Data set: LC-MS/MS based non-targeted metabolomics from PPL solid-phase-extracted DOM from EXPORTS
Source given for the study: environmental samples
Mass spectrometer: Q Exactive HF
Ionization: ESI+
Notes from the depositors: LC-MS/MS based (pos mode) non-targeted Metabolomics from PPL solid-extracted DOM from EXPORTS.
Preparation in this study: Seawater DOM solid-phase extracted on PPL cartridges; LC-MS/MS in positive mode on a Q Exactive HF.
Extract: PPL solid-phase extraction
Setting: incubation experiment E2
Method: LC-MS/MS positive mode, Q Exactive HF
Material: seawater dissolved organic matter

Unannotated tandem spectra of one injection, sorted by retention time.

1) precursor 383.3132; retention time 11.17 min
moz = [74.0970, 100.0759, 193.8677, 241.7460, 241.7755, 383.3138]
rel = [11, 11, 6, 6, 7, 100]

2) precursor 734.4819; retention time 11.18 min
moz = [74.0970, 147.1857, 183.1624, 185.1594, 294.2253]
rel = [100, 15, 58, 56, 5]

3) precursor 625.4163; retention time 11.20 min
moz = [74.0971, 147.1853, 183.1624, 185.1593]
rel = [100, 9, 25, 31]

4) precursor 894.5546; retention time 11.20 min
moz = [74.0970, 93.9094, 147.1855, 151.0146, 183.1623, 185.1589, 208.9394, 216.9816, 292.2283, 294.2238, 303.3323, 325.2646, 401.2935, 403.2915, 644.8570]
rel = [100, 4, 16, 4, 95, 28, 4, 30, 9, 5, 10, 4, 21, 26, 6]

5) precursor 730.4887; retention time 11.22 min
moz = [74.0970, 147.1859, 183.1624, 185.1594]
rel = [100, 12, 73, 14]

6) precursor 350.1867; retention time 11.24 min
moz = [74.0971, 96.0787, 116.0534, 132.0553]
rel = [100, 16, 7, 65]

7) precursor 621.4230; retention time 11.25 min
moz = [74.0971, 147.1858, 183.1624, 185.1595]
rel = [100, 10, 50, 14]

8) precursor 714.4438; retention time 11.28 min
moz = [74.0971, 283.2629, 561.3976]
rel = [16, 13, 100]

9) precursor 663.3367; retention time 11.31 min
moz = [62.9234, 74.0970, 142.9389, 303.3268, 495.2668, 543.3886, 663.3337]
rel = [3, 26, 4, 7, 5, 23, 100]

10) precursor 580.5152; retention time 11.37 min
moz = [57.0707, 74.0971, 91.0580]
rel = [10, 100, 6]

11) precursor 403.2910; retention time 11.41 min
moz = [57.0707, 74.0971, 80.9483, 82.9456, 183.1620, 235.0522, 291.1132, 347.1739]
rel = [5, 100, 9, 6, 10, 8, 6, 4]

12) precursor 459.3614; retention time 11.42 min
moz = [57.0707, 74.0971, 129.9879, 235.0521, 291.1147, 347.1768]
rel = [17, 100, 5, 31, 24, 27]

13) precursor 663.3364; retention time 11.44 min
moz = [74.0972, 142.9389, 184.8253, 224.0750, 283.1117, 303.8311, 325.0707, 483.0432, 543.3874, 663.3375]
rel = [4, 3, 2, 2, 3, 2, 2, 2, 20, 100]

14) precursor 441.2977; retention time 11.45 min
moz = [57.0707, 64.9781, 74.0971, 80.9485, 129.9875, 315.1562, 441.2962]
rel = [5, 6, 60, 10, 16, 12, 100]

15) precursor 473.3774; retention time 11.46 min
moz = [57.0706, 74.0971, 80.9483, 216.7938, 303.3075, 303.3434, 357.1470, 398.1734]
rel = [7, 100, 17, 26, 5, 8, 40, 4]

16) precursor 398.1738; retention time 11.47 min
moz = [74.0970, 216.8319, 216.8579, 303.3170, 357.1468, 398.1721]
rel = [6, 13, 5, 5, 100, 6]

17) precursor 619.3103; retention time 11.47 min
moz = [74.0970, 167.1363, 183.1630, 218.2068, 221.9800, 281.1328, 303.3349, 357.1466, 499.3601, 619.3070]
rel = [20, 4, 8, 18, 3, 3, 5, 10, 24, 100]

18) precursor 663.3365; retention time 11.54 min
moz = [74.0969, 124.1406, 543.3892, 570.2466, 663.3396]
rel = [10, 4, 19, 4, 100]

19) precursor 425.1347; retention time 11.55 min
moz = [216.8228, 216.8481, 303.3286, 357.1469, 398.1725]
rel = [14, 5, 6, 100, 6]

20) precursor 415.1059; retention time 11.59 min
moz = [80.9483, 82.9456, 303.3292, 357.1471, 398.1746]
rel = [24, 4, 6, 100, 6]

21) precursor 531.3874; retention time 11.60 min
moz = [64.9780, 70.0872, 74.0969, 80.9483, 130.9203, 161.9341, 357.1469, 531.3879]
rel = [6, 5, 6, 10, 6, 7, 17, 100]

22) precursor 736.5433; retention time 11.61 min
moz = [57.0707, 74.0970, 357.1466, 439.2020, 495.2684]
rel = [11, 100, 5, 5, 11]

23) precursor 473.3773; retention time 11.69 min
moz = [57.0708, 64.9782, 74.0970, 80.9486, 163.1367, 218.8872, 235.2518, 341.7123, 357.1467, 374.7744, 378.1871]
rel = [7, 7, 100, 16, 5, 6, 5, 6, 40, 6, 5]

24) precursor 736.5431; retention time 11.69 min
moz = [57.0706, 74.0970, 439.2033, 495.2659, 551.3284, 607.3912]
rel = [12, 100, 7, 11, 6, 4]

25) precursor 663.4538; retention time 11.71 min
moz = [55.0283, 57.0706, 327.0782, 383.1404, 439.2033, 495.2660, 551.3287, 607.3902, 663.4622]
rel = [4, 27, 39, 56, 73, 100, 37, 8, 7]

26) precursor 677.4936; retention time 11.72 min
moz = [74.0971, 110.0528, 218.2265, 303.3286, 357.1478, 515.1183]
rel = [100, 4, 10, 6, 4, 4]

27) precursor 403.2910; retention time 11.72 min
moz = [74.0970, 80.9485, 82.9454, 90.9773, 135.9904, 183.1622, 303.3175, 332.8908]
rel = [100, 29, 17, 10, 5, 7, 10, 6]

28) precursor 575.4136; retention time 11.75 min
moz = [74.0967, 159.0209, 303.3200, 371.1639, 575.4126]
rel = [6, 6, 7, 17, 100]

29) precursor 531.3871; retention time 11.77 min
moz = [74.0970, 77.9198, 80.9487, 141.8600, 198.8141, 267.7033, 357.1484, 531.3870]
rel = [6, 6, 10, 5, 5, 6, 17, 100]

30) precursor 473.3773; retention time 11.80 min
moz = [57.0706, 64.9780, 74.0971, 80.9483, 133.1219, 303.3275, 357.1462]
rel = [7, 9, 100, 22, 5, 19, 35]

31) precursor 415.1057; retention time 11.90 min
moz = [80.9484, 82.9453, 171.0134, 216.8913, 303.3204, 357.1467, 398.1748]
rel = [29, 9, 5, 27, 7, 100, 7]

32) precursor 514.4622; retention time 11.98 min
moz = [53.9815, 74.0970, 233.1899, 342.9600]
rel = [5, 11, 100, 6]

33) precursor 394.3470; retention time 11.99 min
moz = [74.0968, 80.9482, 82.9451, 90.9770, 129.9877, 134.0962, 195.2282, 217.0407, 245.9046, 303.3116, 323.2625, 394.3471]
rel = [6, 4, 8, 6, 9, 13, 4, 22, 4, 6, 5, 100]

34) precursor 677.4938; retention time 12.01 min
moz = [57.0705, 74.0970, 218.1115, 357.1461]
rel = [4, 100, 15, 6]

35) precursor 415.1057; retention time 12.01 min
moz = [70.0085, 80.9482, 82.9454, 93.8634, 219.7874, 338.8100, 357.1006, 357.1474, 398.1741]
rel = [4, 18, 7, 4, 12, 4, 8, 100, 8]

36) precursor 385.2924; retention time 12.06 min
moz = [80.1103, 174.0754, 385.2926]
rel = [5, 6, 100]

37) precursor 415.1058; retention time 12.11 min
moz = [80.9484, 82.9455, 109.0577, 117.1574, 219.7629, 219.7858, 285.3351, 303.3256, 303.8657, 357.1001, 357.1468]
rel = [26, 10, 4, 4, 6, 15, 4, 6, 5, 8, 100]

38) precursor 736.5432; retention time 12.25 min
moz = [57.0707, 64.9782, 74.0971, 91.9290, 101.0010, 127.0231, 127.0996, 236.2111, 251.1521, 357.1468, 373.6933, 394.9940, 439.1984, 495.2666]
rel = [13, 5, 100, 5, 5, 6, 5, 6, 5, 18, 5, 6, 7, 11]

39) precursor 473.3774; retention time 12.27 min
moz = [74.0971, 80.9483, 95.8752, 111.0629, 271.7550, 303.3293, 321.2163, 357.1449]
rel = [100, 14, 9, 8, 7, 9, 8, 37]

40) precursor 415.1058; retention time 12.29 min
moz = [80.9485, 82.9453, 90.9768, 216.7654, 303.3360, 338.0490, 357.1007, 357.1472]
rel = [34, 11, 6, 31, 9, 5, 7, 100]

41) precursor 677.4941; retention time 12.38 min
moz = [74.0970, 303.3286, 357.1478, 620.6641]
rel = [100, 10, 6, 5]

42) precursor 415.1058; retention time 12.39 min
moz = [80.9485, 82.9453, 147.1193, 216.7598, 216.7856, 303.3292, 337.8488, 357.1472, 406.1017]
rel = [27, 7, 4, 19, 12, 10, 4, 100, 4]

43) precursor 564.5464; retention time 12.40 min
moz = [57.0707, 74.0970, 112.9146, 200.2008, 348.3332]
rel = [14, 100, 5, 16, 6]

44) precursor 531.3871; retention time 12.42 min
moz = [73.0287, 105.0007, 197.0635, 284.2066, 303.3407, 351.9897, 357.1437, 531.3881]
rel = [5, 14, 5, 5, 6, 4, 5, 100]

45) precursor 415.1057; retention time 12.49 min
moz = [66.9697, 80.9484, 82.9453, 90.9771, 357.1461]
rel = [4, 27, 15, 5, 100]

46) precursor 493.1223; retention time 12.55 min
moz = [74.0971, 303.3310, 357.1469, 398.1740]
rel = [4, 6, 100, 7]

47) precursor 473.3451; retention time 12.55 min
moz = [74.0971, 80.9483, 90.9769, 95.0678, 152.9697, 357.1477, 473.3436]
rel = [43, 10, 6, 7, 5, 15, 100]

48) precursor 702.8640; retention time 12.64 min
moz = [72.0345, 74.0968, 77.0230, 90.9772, 129.9877, 158.9641, 226.9517, 258.9931, 400.2768, 587.5954]
rel = [5, 6, 6, 84, 21, 64, 100, 5, 6, 6]

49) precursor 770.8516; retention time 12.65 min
moz = [74.0973, 90.9771, 112.9765, 126.8278, 129.9877, 158.9644, 225.0097, 226.9520, 265.9619, 303.3335, 330.8048, 342.6935, 362.9263]
rel = [9, 65, 6, 6, 24, 44, 7, 100, 10, 7, 6, 6, 9]

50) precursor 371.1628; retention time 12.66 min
moz = [54.0360, 110.9933, 168.1467, 227.1302, 303.3093, 303.3443, 371.1624]
rel = [4, 4, 4, 4, 4, 4, 100]

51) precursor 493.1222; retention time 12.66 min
moz = [74.0970, 236.9610, 258.2892, 357.1467, 398.1719, 413.3238]
rel = [7, 4, 4, 100, 4, 18]

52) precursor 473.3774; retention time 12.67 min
moz = [64.9780, 74.0970, 80.9481, 87.9458, 101.0649, 249.2814, 303.3388, 356.7545, 357.1456, 367.1751]
rel = [16, 100, 18, 16, 11, 14, 15, 15, 24, 13]

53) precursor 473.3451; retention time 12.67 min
moz = [74.0971, 80.9485, 91.0730, 111.9876, 221.2292, 324.3234, 357.1470, 376.3082, 473.3432]
rel = [48, 9, 6, 5, 11, 6, 10, 5, 100]

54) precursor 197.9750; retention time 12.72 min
moz = [62.9824, 85.9981, 90.9769, 129.9877, 142.1595]
rel = [100, 15, 15, 75, 42]

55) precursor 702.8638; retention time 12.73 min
moz = [78.0807, 80.9483, 84.0495, 89.0599, 90.9771, 129.9880, 158.9641, 222.9685, 226.9512, 382.3242, 659.5963]
rel = [4, 6, 4, 5, 79, 21, 66, 5, 100, 5, 5]

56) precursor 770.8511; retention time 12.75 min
moz = [74.0972, 90.9771, 107.1204, 129.9875, 156.1258, 158.9643, 216.9208, 217.7690, 217.7946, 226.9519, 265.9629, 303.3107, 303.3451, 304.9747, 362.9247]
rel = [6, 70, 5, 16, 6, 59, 9, 14, 25, 100, 8, 8, 6, 6, 12]

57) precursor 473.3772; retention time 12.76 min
moz = [74.0970, 303.3255, 345.0470, 357.1468]
rel = [100, 16, 7, 14]

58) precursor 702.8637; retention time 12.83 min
moz = [80.9485, 89.0599, 90.9771, 129.9875, 158.9640, 226.9262, 226.9514, 265.9601, 303.3403, 349.2424, 371.1633, 607.4747, 616.1313]
rel = [4, 5, 63, 16, 60, 6, 100, 6, 6, 5, 4, 4, 4]

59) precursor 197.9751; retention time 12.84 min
moz = [62.9824, 85.9981, 90.9771, 129.9878, 142.1592, 159.1323]
rel = [100, 10, 14, 80, 44, 5]

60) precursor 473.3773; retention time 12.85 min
moz = [74.0971, 80.9484, 136.1520, 216.9103, 303.3256]
rel = [100, 7, 6, 45, 14]
